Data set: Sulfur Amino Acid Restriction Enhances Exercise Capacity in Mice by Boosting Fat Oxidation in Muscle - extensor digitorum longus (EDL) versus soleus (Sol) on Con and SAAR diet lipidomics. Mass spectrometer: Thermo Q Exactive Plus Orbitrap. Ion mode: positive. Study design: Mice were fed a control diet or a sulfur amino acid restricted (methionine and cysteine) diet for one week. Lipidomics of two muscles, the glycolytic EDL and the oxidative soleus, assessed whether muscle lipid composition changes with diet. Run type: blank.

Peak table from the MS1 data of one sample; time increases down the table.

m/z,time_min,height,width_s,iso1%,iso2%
368.315,10.23,4.6e4,8,-,-
388.377,10.26,1.9e5,11,-,-
444.378,10.26,1.8e5,8,-,-
442.424,10.26,1.7e5,11,44,-
362.216,10.26,7.4e4,34,-,-
381.275,10.26,7.3e4,7,-,-
343.320,10.26,6.5e4,11,-,-
350.304,10.26,5.3e4,14,-,-
298.346,10.26,5.2e4,180,-,-
821.742,10.26,5.1e4,21,-,-
523.360,10.26,4.4e4,8,-,-
345.299,10.26,4.3e4,11,-,-
272.294,10.26,3.7e4,10,-,-
476.284,10.26,3.6e4,7,-,-
546.370,10.28,2.4e5,9,36,-
461.362,10.28,1.9e5,8,41,-
560.385,10.28,1.0e5,7,-,-
394.352,10.28,6.3e4,258,-,-
367.281,10.28,5.3e4,11,-,-
377.325,10.28,3.5e4,7,-,-
412.414,10.30,1.2e5,10,-,-
425.398,10.30,4.7e4,9,-,-
744.581,10.30,4.6e4,10,-,-
454.373,10.30,4.2e4,23,-,-
263.163,10.30,3.3e4,10,-,-
737.578,10.33,8.8e4,10,40,-
716.528,10.33,8.6e4,7,-,-
762.680,10.33,7.8e4,26,-,-
407.387,10.33,7.6e4,7,-,-
417.369,10.33,6.1e4,10,-,-
490.315,10.33,5.4e4,17,-,-
596.524,10.33,4.9e4,24,-,-
251.200,10.33,4.6e4,71,-,-
589.947,10.33,4.3e4,11,-,-
403.231,10.33,4.2e4,17,-,-
518.368,10.33,4.2e4,23,-,-
689.019,10.33,3.3e4,16,-,-
512.466,10.33,3.2e4,13,-,-
715.597,10.35,2.0e5,11,48,-
447.380,10.35,1.6e5,10,29,-
